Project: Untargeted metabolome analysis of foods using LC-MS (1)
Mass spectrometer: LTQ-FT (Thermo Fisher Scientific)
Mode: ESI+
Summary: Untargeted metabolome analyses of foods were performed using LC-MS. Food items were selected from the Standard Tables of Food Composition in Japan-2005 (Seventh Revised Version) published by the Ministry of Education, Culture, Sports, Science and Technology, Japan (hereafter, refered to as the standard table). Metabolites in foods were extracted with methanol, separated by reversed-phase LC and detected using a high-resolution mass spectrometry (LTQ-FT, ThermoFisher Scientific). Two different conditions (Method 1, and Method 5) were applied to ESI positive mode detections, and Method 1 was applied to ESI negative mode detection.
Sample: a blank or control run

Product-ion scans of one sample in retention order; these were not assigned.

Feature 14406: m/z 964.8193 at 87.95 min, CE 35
Peak m/z | I
550.952 | 46
593.832 | 33
634.633 | 29
636.870 | 12
772.195 | 27
778.266 | 81
779.355 | 39
829.851 | 23
883.199 | 100
889.827 | 9
946.437 | 46
954.654 | 48
958.399 | 24

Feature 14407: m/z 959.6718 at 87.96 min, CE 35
Peak m/z | I
375.294 | 19
469.263 | 25
539.179 | 44
941.228 | 100

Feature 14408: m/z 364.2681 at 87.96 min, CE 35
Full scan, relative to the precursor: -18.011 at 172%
Peak m/z | I
152.074 | 55
159.061 | 8
162.824 | 30
198.820 | 5
217.210 | 23
235.218 | 5
263.708 | 6
280.061 | 14
297.171 | 21
310.099 | 11
318.832 | 100
328.974 | 17
346.314 | 10
346.931 | 11

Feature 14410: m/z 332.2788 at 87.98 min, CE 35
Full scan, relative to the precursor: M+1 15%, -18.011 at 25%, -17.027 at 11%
Peak m/z | I
194.815 | 29
207.190 | 30
216.077 | 65
239.016 | 37
253.010 | 34
272.960 | 29
279.120 | 39
283.029 | 29
287.340 | 45
296.714 | 68
297.335 | 100
301.209 | 60
313.705 | 56
315.069 | 53

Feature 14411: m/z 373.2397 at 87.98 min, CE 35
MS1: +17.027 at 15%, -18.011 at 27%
Peak m/z | I
169.022 | 7
187.241 | 5
202.886 | 5
254.892 | 7
260.984 | 9
265.179 | 10
271.165 | 5
279.065 | 16
281.217 | 24
319.265 | 9
337.298 | 12
355.214 | 100
356.125 | 12
364.213 | 8

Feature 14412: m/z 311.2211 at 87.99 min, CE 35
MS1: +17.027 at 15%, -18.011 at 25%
Peak m/z | I
211.174 | 3
215.059 | 4
237.221 | 4
253.166 | 13
275.281 | 19
293.238 | 100

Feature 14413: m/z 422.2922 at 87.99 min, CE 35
Peak m/z | I
187.104 | 17
189.136 | 25
198.965 | 17
263.204 | 17
265.285 | 80
335.392 | 18
337.408 | 30
359.243 | 47
373.072 | 52
386.668 | 22
387.475 | 27
391.013 | 25
404.052 | 100
405.348 | 26

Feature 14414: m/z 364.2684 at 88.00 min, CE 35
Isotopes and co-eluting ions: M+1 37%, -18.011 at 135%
Peak m/z | I
112.995 | 14
177.229 | 11
181.173 | 17
209.066 | 22
241.253 | 13
277.143 | 18
296.947 | 26
310.913 | 12
318.892 | 13
329.317 | 32
332.765 | 14
346.112 | 100
346.816 | 65
355.187 | 21

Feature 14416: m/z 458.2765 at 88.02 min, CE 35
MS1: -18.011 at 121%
Peak m/z | I
355.997 | 11
367.309 | 13
384.232 | 28
396.127 | 16
407.328 | 13
409.201 | 31
417.385 | 13
422.475 | 17
427.139 | 31
430.108 | 14
440.338 | 100
441.106 | 20
442.290 | 13
448.809 | 18

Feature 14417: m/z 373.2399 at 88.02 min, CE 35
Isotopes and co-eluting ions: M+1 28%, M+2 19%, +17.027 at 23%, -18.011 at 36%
Peak m/z | I
173.078 | 5
243.138 | 6
261.214 | 6
263.274 | 8
271.036 | 6
279.233 | 25
280.838 | 12
313.953 | 6
327.265 | 10
342.212 | 11
354.667 | 15
355.282 | 100
356.074 | 6
359.289 | 7

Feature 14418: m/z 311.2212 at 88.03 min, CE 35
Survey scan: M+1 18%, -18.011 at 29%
Peak m/z | I
166.892 | 5
169.079 | 4
211.119 | 3
225.186 | 5
239.152 | 4
253.060 | 8
275.249 | 16
276.272 | 4
277.124 | 7
293.145 | 100

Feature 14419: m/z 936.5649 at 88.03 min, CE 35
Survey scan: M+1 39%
Peak m/z | I
373.162 | 7
397.121 | 14
485.354 | 3
531.844 | 4
549.524 | 3
702.312 | 4
725.402 | 5
768.889 | 3
789.541 | 7
919.167 | 100

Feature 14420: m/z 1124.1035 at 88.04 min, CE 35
Peak m/z | I
529.405 | 8
680.367 | 100
748.761 | 11
768.065 | 41
779.368 | 14
851.009 | 43
992.179 | 32
1061.812 | 23
1108.450 | 17

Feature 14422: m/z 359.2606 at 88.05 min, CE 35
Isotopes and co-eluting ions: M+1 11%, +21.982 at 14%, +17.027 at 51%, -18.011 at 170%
Peak m/z | I
251.225 | 35
265.273 | 12
315.393 | 8
323.330 | 5
341.242 | 100

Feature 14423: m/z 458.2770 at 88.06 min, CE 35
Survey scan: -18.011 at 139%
Peak m/z | I
158.870 | 14
179.043 | 13
185.227 | 11
213.059 | 16
244.264 | 10
281.346 | 11
363.094 | 15
396.885 | 29
405.266 | 35
409.299 | 62
426.171 | 17
439.464 | 57
440.413 | 100
441.399 | 12

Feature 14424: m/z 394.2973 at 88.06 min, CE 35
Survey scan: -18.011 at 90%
Peak m/z | I
184.990 | 32
213.006 | 29
229.185 | 42
243.150 | 30
283.854 | 34
329.960 | 18
341.417 | 39
345.086 | 42
348.197 | 34
353.293 | 80
362.732 | 47
364.843 | 56
376.213 | 100
377.193 | 69

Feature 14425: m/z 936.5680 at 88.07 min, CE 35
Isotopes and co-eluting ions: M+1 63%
Peak m/z | I
373.341 | 33
463.412 | 9
485.419 | 7
549.263 | 24
592.940 | 8
601.361 | 8
616.954 | 7
699.374 | 8
711.669 | 8
787.390 | 19
815.384 | 9
875.337 | 20
918.980 | 100
919.699 | 53

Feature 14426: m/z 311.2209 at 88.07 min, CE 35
Peak m/z | I
183.156 | 4
213.212 | 5
253.168 | 10
275.271 | 20
293.145 | 100

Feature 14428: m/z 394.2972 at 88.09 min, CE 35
Peak m/z | I
171.080 | 24
207.072 | 23
213.126 | 36
270.053 | 45
291.086 | 31
310.150 | 25
327.346 | 67
343.012 | 34
345.313 | 58
353.355 | 64
359.133 | 78
375.804 | 100
377.361 | 30
379.227 | 25

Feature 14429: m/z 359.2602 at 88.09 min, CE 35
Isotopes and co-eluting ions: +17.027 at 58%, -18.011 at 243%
Peak m/z | I
135.180 | 3
233.210 | 4
247.202 | 4
251.199 | 25
265.177 | 17
323.326 | 4
341.326 | 100

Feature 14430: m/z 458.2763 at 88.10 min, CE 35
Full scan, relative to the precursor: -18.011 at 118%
Peak m/z | I
248.123 | 9
312.102 | 7
335.118 | 14
350.263 | 7
381.430 | 17
393.471 | 7
412.246 | 37
416.753 | 9
417.483 | 10
422.219 | 11
426.971 | 17
435.109 | 32
440.262 | 100
441.308 | 11

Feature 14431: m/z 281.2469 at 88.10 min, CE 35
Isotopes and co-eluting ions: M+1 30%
Peak m/z | I
95.003 | 6
133.150 | 4
148.946 | 4
151.057 | 4
169.173 | 7
182.877 | 12
189.086 | 11
193.239 | 6
205.028 | 7
223.151 | 9
225.145 | 5
239.269 | 31
250.039 | 6
263.196 | 100

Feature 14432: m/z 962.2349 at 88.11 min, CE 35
Peak m/z | I
411.452 | 39
493.995 | 14
627.174 | 31
634.252 | 37
676.377 | 25
707.200 | 22
777.034 | 34
885.134 | 22
903.137 | 40
916.083 | 100
917.671 | 96
943.460 | 81

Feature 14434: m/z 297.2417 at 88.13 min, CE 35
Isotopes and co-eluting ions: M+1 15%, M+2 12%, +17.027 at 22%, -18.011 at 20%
Peak m/z | I
183.079 | 3
197.129 | 6
211.074 | 3
225.181 | 4
237.260 | 5
239.206 | 13
251.090 | 6
261.310 | 5
279.153 | 100

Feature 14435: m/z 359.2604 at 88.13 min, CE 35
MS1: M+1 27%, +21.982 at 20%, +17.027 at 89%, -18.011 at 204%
Peak m/z | I
247.115 | 4
251.270 | 17
265.329 | 13
315.317 | 3
341.260 | 100

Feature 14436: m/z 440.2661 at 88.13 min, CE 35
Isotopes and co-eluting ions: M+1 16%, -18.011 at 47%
Peak m/z | I
135.009 | 21
167.116 | 12
193.125 | 14
225.002 | 21
235.171 | 19
277.229 | 18
327.023 | 13
339.196 | 19
346.097 | 14
366.109 | 15
380.326 | 16
421.436 | 24
422.281 | 100
423.192 | 41

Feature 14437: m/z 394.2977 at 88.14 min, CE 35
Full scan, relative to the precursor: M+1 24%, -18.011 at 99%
Peak m/z | I
148.985 | 10
182.015 | 13
183.065 | 21
202.899 | 30
213.013 | 12
331.366 | 23
334.088 | 16
341.277 | 76
348.970 | 40
359.124 | 31
366.242 | 10
375.776 | 54
376.446 | 100
377.240 | 18

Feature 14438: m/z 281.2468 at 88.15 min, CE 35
Peak m/z | I
154.911 | 11
161.068 | 5
165.192 | 4
168.987 | 9
175.132 | 5
183.043 | 13
203.105 | 4
205.069 | 9
221.142 | 4
223.031 | 19
237.066 | 6
239.080 | 15
245.280 | 69
263.160 | 100

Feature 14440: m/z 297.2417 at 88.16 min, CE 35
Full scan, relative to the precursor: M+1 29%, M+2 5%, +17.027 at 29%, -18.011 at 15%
Peak m/z | I
183.035 | 3
197.097 | 4
211.141 | 3
233.242 | 4
237.200 | 3
239.144 | 13
251.150 | 4
261.209 | 5
279.191 | 100

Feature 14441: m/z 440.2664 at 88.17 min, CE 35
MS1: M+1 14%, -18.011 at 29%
Peak m/z | I
187.135 | 8
209.115 | 4
213.068 | 6
245.169 | 7
277.224 | 5
286.057 | 5
327.289 | 5
339.155 | 9
353.214 | 11
391.085 | 5
404.769 | 11
422.031 | 100
423.416 | 6
431.145 | 6

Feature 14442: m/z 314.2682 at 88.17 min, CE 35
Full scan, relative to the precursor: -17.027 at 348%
Peak m/z | I
265.040 | 7
273.087 | 7
279.212 | 4
283.015 | 3
296.023 | 18
297.228 | 100

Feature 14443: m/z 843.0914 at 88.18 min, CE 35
Peak m/z | I
231.219 | 19
343.159 | 29
424.421 | 12
572.203 | 10
626.639 | 100
638.234 | 42
825.217 | 19
828.406 | 52

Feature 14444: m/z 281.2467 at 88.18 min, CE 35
Peak m/z | I
108.952 | 6
120.856 | 9
135.032 | 5
155.008 | 10
168.828 | 13
174.964 | 9
183.036 | 9
205.226 | 12
221.204 | 11
222.980 | 18
225.224 | 7
245.268 | 81
249.968 | 7
263.178 | 100

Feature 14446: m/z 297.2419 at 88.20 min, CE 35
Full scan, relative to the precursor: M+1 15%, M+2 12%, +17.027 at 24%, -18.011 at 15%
Peak m/z | I
183.121 | 4
211.160 | 3
233.228 | 4
237.269 | 4
239.079 | 13
243.095 | 4
250.999 | 4
261.275 | 5
279.162 | 100

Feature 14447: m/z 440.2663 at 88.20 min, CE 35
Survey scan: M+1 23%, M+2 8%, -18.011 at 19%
Peak m/z | I
213.127 | 6
265.127 | 5
281.046 | 6
285.290 | 5
313.353 | 4
334.822 | 7
353.327 | 5
365.801 | 7
386.843 | 7
393.951 | 9
396.163 | 5
407.128 | 12
422.117 | 100
423.242 | 13

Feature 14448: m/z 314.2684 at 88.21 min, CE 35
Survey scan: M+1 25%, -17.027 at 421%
Peak m/z | I
283.195 | 5
296.016 | 26
297.227 | 100

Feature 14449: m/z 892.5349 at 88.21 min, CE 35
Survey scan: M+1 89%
Peak m/z | I
266.774 | 10
313.099 | 9
370.421 | 4
381.201 | 3
415.364 | 7
447.400 | 9
459.065 | 10
548.876 | 9
559.182 | 11
637.433 | 11
699.413 | 11
813.501 | 12
875.289 | 100

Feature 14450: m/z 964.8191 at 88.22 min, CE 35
Peak m/z | I
285.263 | 76
535.721 | 11
570.450 | 31
642.374 | 55
691.508 | 18
699.577 | 12
704.506 | 16
834.795 | 25
872.388 | 100
946.330 | 30

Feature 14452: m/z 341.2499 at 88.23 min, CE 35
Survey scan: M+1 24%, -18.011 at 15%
Peak m/z | I
249.183 | 5
301.183 | 4
307.347 | 6
324.664 | 13
325.285 | 100

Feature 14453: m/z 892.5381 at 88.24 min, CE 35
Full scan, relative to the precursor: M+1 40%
Peak m/z | I
250.764 | 3
441.412 | 13
575.038 | 12
593.475 | 30
875.325 | 100

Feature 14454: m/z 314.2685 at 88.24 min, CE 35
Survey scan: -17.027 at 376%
Peak m/z | I
269.088 | 3
272.929 | 4
279.123 | 13
283.136 | 5
293.243 | 4
296.036 | 23
297.201 | 100

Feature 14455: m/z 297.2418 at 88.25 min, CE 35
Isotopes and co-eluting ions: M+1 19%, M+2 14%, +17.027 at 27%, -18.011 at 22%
Peak m/z | I
184.055 | 3
197.112 | 5
198.158 | 4
222.050 | 4
226.214 | 3
238.292 | 5
240.120 | 7
252.188 | 4
262.225 | 7
267.165 | 6
267.792 | 4
280.237 | 100

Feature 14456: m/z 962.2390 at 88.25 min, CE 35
Peak m/z | I
433.717 | 20
541.446 | 18
822.573 | 100
837.010 | 9
841.348 | 16
880.808 | 24
892.790 | 22
916.115 | 44
918.352 | 31
933.704 | 59
944.818 | 19

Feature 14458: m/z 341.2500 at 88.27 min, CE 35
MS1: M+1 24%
Peak m/z | I
247.187 | 3
305.170 | 5
323.352 | 100

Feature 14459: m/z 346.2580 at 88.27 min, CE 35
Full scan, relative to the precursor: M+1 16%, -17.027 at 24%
Peak m/z | I
169.017 | 15
183.072 | 14
221.269 | 9
227.236 | 32
235.080 | 12
238.970 | 10
243.164 | 11
251.207 | 12
253.131 | 12
279.198 | 59
293.322 | 10
297.140 | 10
328.133 | 100
329.111 | 43

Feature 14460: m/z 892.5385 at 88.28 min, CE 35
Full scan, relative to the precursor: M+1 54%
Peak m/z | I
310.664 | 7
417.167 | 11
428.800 | 6
461.082 | 6
463.319 | 5
485.216 | 5
699.656 | 4
771.262 | 9
787.412 | 4
831.128 | 6
853.422 | 6
857.555 | 5
875.307 | 100
875.944 | 4

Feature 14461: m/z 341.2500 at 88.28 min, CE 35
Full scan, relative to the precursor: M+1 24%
Peak m/z | I
298.265 | 3
301.179 | 4
307.321 | 5
325.188 | 100

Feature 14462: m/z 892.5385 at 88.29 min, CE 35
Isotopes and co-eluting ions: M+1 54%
Peak m/z | I
309.165 | 15
373.265 | 18
550.315 | 5
593.881 | 15
675.073 | 8
724.945 | 10
743.211 | 6
769.993 | 13
772.122 | 15
814.959 | 6
857.235 | 10
874.870 | 8
875.711 | 29
876.481 | 100

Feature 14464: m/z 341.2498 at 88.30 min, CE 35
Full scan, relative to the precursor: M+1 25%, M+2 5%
Peak m/z | I
247.287 | 3
323.253 | 100

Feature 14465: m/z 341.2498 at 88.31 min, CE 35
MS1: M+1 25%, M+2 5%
Peak m/z | I
301.185 | 6
307.315 | 7
324.236 | 6
325.296 | 100

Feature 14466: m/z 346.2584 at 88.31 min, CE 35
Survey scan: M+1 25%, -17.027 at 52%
Peak m/z | I
169.072 | 17
183.183 | 17
213.070 | 22
239.293 | 13
251.235 | 14
253.068 | 17
274.970 | 20
279.237 | 61
293.168 | 15
297.248 | 43
305.020 | 13
315.082 | 22
328.279 | 100
329.140 | 58

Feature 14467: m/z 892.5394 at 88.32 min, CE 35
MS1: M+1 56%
Peak m/z | I
310.168 | 8
353.933 | 11
375.378 | 13
377.937 | 8
511.465 | 11
580.211 | 11
594.195 | 24
744.198 | 8
823.123 | 7
834.163 | 9
858.051 | 46
875.325 | 46
875.949 | 22
876.564 | 100

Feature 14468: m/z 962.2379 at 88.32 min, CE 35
Peak m/z | I
297.533 | 20
418.866 | 100

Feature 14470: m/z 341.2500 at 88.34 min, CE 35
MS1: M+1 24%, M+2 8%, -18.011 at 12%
Peak m/z | I
305.204 | 3
323.275 | 100

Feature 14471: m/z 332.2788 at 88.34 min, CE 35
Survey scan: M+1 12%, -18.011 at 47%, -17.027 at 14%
Peak m/z | I
113.107 | 7
163.031 | 11
181.007 | 8
193.096 | 6
204.147 | 8
223.069 | 7
226.767 | 7
242.988 | 25
255.087 | 6
279.213 | 8
297.080 | 16
298.205 | 14
314.107 | 57
315.163 | 100

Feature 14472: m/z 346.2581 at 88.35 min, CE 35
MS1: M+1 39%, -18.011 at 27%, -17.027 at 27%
Peak m/z | I
121.082 | 12
150.908 | 14
163.182 | 13
169.169 | 7
189.067 | 14
243.092 | 10
268.913 | 6
280.198 | 21
293.121 | 21
295.007 | 12
297.359 | 12
314.774 | 15
327.954 | 100
329.027 | 41

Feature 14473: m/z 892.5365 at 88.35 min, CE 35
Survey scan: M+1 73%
Peak m/z | I
252.165 | 4
342.062 | 5
374.170 | 17
417.200 | 5
551.909 | 4
575.198 | 5
595.564 | 6
638.020 | 4
769.183 | 7
772.303 | 8
788.170 | 21
832.606 | 5
875.380 | 58
876.448 | 100

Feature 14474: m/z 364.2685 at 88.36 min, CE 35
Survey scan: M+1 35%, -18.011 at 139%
Peak m/z | I
168.122 | 16
175.003 | 21
214.750 | 11
272.000 | 17
283.026 | 10
305.204 | 11
307.815 | 10
313.082 | 10
315.089 | 13
319.980 | 11
335.949 | 10
343.331 | 12
346.235 | 100
347.270 | 11

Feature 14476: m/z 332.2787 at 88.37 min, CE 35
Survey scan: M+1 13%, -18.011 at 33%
Peak m/z | I
153.060 | 11
169.180 | 9
175.130 | 11
217.094 | 9
225.034 | 20
239.272 | 25
241.821 | 8
282.696 | 23
287.226 | 18
296.979 | 25
301.037 | 18
314.112 | 100
315.089 | 96
317.102 | 12

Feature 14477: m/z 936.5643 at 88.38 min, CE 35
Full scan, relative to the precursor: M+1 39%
Peak m/z | I
353.178 | 14
495.487 | 5
573.216 | 8
637.479 | 10
791.569 | 11
815.203 | 7
820.299 | 4
889.930 | 12
919.271 | 100
